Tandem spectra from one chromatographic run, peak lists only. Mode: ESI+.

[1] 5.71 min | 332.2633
strong (>30%): 93.0847 108.0468 109.0550 118.9482 136.9657 146.1216 154.9825 196.9998 198.1136 215.9492 235.0966 236.9743 320.1602 329.2813

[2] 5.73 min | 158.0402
strong (>30%): 88.9734 105.1026 118.0682 119.9879 128.0917 131.0780 134.9738 138.9642 138.9830 143.1151 152.9905

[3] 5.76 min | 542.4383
strong (>30%): 95.0364 177.1143 186.0728 191.1684 264.3298 291.1931 312.3445 403.3648 437.3022
medium (5-30%): 117.1142 160.1431 249.2070 277.0755 443.1874

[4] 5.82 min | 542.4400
strong (>30%): 264.3310
medium (5-30%): 121.1309 139.1098 197.1423 240.1624 277.2213 282.3476 287.2934 293.1154 305.1363 338.1644 357.2290 405.3902 407.0832

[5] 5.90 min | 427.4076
strong (>30%): 225.1989 226.2034
medium (5-30%): 113.0931 184.0528 196.0595 211.0139 225.2262 265.1885 322.1756 335.2643 345.1881 375.3881 389.2901 425.3816

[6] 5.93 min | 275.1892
strong (>30%): 100.0609 110.0384 113.0212 131.0335 132.1239 134.1196 147.1146 149.0470 152.9093 156.0734 157.0074 191.0693 198.9789 273.2372

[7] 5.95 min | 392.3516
strong (>30%): 119.1108 262.3154
medium (5-30%): 94.0880 120.1192 130.0977 133.1164 136.1442 183.1816 244.1333 260.2906 263.3282 317.2223 322.1863 349.4132

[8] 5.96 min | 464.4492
strong (>30%): 95.1063 104.1335 105.0935 134.1380 134.9091 144.1367 147.1484 159.1597 174.1654 215.1945 216.1792 301.2407 387.3534 464.4451

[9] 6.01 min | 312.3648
strong (>30%): 91.0754 117.0689 121.0893 124.1131 137.0934 149.1301 159.0518 161.0436 162.9843 163.0174 183.1142 263.1277 268.3244 275.3123

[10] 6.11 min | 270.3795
strong (>30%): 94.0860 99.0068 103.0790 105.0618 105.0969 111.0030 119.0761 133.1371 135.1057 139.0487 143.1080 161.1775 191.1628 226.9705

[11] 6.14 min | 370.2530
strong (>30%): 119.1144 123.1437 201.0578 208.1599 221.0974 281.2362 289.2065 293.1258 337.2762 370.2517
medium (5-30%): 180.1473 280.6987 313.3105 323.2340

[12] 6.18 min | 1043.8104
strong (>30%): 533.4009 534.4051
medium (5-30%): 229.2522 230.2539 355.7332 473.9105 530.8970 535.4200 536.4150 920.8967
weak (<5%): 376.9168 427.1601 528.4509 861.5711

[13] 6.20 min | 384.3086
strong (>30%): 217.1246
medium (5-30%): 98.9978 113.0169 123.1481 125.0395 147.0663 156.0698 173.0560 191.0775 218.1285 219.0726 236.1232 240.0946 297.2499

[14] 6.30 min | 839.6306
strong (>30%): 839.6346
medium (5-30%): 163.0987 337.1914 342.3022 347.2621 373.1815 437.3319 468.3328 469.2982 481.2050 508.3074 562.5798 599.9247 801.6429

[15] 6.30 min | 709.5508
strong (>30%): 119.1160 123.1106 144.1217 145.1415 159.1622 168.1398 225.2195 275.2297 376.2447 386.3654 437.2986 478.4016 503.2892 606.9021

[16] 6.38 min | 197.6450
strong (>30%): 138.0994 147.1099 156.1166 165.1220 168.1183 186.1327
medium (5-30%): 121.1331 129.0984 138.9953 148.0950 150.1071 154.1191 175.0135 177.1242

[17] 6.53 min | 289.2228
strong (>30%): 95.0791 107.0975 118.9501 121.0016 127.0373 133.0934 154.9766 166.0608 177.0711 180.1259 184.1140 221.9901 233.2112 249.1441

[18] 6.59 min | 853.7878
strong (>30%): 853.7881
medium (5-30%): 104.1286 244.9799 264.2299 418.3894 421.3546 452.3735 457.4681 459.3603 499.2826 506.3749 597.5478 599.4421 713.8687

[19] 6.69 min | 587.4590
strong (>30%): 587.4564
medium (5-30%): 109.1340 136.0745 245.1637 251.2094 308.2980 319.2866 321.3222 351.2423 359.2256 417.2908 492.2093 509.3624 579.8864

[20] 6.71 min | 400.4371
strong (>30%): 260.7231 283.3313
medium (5-30%): 104.1353 113.0181 144.1380 147.1220 161.0288 163.1891 184.1180 215.0092 217.2596 219.0765 284.3384 296.1221

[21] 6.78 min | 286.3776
strong (>30%): 104.1260 109.1278 118.9487 127.9565 136.9605 158.9940 170.9457 170.9628 171.1028 172.1230 196.9745 204.9855 205.0315 264.1163

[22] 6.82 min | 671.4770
strong (>30%): 283.0852 491.3663 671.4752
medium (5-30%): 177.0321 265.0693 285.0910 357.1336 389.4003 429.4012 430.4079 445.3740 489.3077 509.3860 653.4457

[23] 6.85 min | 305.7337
strong (>30%): 104.1311 105.0949 113.0155 119.1145 136.9608 184.1151 184.1688 192.9995 193.1521 245.1138 255.0412 270.7209 271.9209 282.7265

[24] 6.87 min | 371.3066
strong (>30%): 104.1294 105.1372 119.1151 133.1330 140.0386 147.9728 157.0469 203.9608 236.2087 275.2098 283.3264 284.3340 294.2546 321.0225

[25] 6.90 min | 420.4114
strong (>30%): 155.0407 157.0872 205.1109 222.0849 222.1650 240.0914 260.7099 270.1546 271.1534 331.2417 335.2606 389.3558 390.3566 402.3818

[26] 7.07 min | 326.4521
strong (>30%): 117.1012 131.0825 133.0911 133.1282 144.1289 159.0843 161.0334 163.1062 169.1582 171.0585 193.1383 209.1932 297.3596 301.2474

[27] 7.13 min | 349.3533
strong (>30%): 123.1080 179.1827
medium (5-30%): 91.9341 109.0901 126.1213 135.1105 168.9227 180.1524 180.1859 193.2009 194.1687 267.2409 282.1377 293.2758

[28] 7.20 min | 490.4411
strong (>30%): 447.3886 448.3897
medium (5-30%): 146.0295 177.0328 367.4025 368.4020 377.2490 429.3706 445.3712 447.4529 449.3913 487.4735 488.4748
weak (<5%): 250.2373

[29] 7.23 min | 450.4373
strong (>30%): 376.3830 432.4232
medium (5-30%): 126.0599 147.0614 153.0766 164.0824 165.0701 182.0981 197.1248 208.1747 358.3735 430.3334 433.4296 448.3828

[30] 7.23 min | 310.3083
strong (>30%): 107.0743 113.0148 118.9466 136.9632 138.9970 149.0960 153.1234 154.9763 163.1458 174.9884 177.0218 188.9701 199.0220 219.2240

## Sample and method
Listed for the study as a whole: Acropora, Porites
MS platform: maXis
Preparation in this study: Tissue discs extracted in 70% methanol/30% water; Bruker maXis qTOF, water-acetonitrile gradient with 0.1% formic acid, 0.5 ml/min, positive mode data-dependent MS/MS.
Setting: Vostok island
Material: coral or algae tissue disc
Extract: 70% methanol
Transect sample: B
Method: maXis qTOF positive mode
Data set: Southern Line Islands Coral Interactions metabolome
